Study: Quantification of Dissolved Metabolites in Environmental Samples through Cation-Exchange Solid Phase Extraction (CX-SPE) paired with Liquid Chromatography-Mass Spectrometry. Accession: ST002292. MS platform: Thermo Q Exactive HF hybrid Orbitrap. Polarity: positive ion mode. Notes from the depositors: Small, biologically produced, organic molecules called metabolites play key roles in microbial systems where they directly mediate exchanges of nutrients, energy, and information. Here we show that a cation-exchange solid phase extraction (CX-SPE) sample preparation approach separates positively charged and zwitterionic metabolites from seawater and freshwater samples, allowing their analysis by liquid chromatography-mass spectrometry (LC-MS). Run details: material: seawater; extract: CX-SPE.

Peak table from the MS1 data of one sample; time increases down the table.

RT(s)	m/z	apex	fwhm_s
702	316.188	2.2e4	142
702	393.291	1.3e4	6
702	161.092	1.3e4	12
703	678.996	1.7e4	14
703	369.101	1.6e4	14
703	188.128	1.5e4	23
704	108.081	2.0e4	66
704	152.118	1.4e4	16
705	96.056	6.7e4	14
705	120.056	4.3e4	9
705	120.081	2.6e4	16
705	106.066	1.9e4	25
705	98.097	1.8e4	67
705	148.112	1.7e4	107
705	105.034	1.4e4	13
706	148.060	6.1e4	21
706	130.050	1.8e4	29
707	374.029	1.5e4	43
707	239.149	1.3e4	17
707	489.991	1.3e4	7
708	76.040	4.8e4	18
708	103.051	2.7e4	13
708	407.050	1.4e4	10
708	315.301	1.3e4	8
708	229.199	1.6e4	26
709	87.045	1.6e4	10
710	291.069	1.6e4	32
710	150.091	1.5e4	145
712	387.087	1.4e4	12
712	131.126	1.3e4	16
712	360.150	5.4e4	19
712	316.015	1.4e4	38
712	191.018	1.3e4	7
712	402.884	1.3e4	5
713	214.127	1.7e4	10
713	101.079	1.3e4	29
714	79.042	2.0e4	213
715	371.092	1.3e4	23
716	250.178	2.1e4	87
716	198.185	1.4e4	7
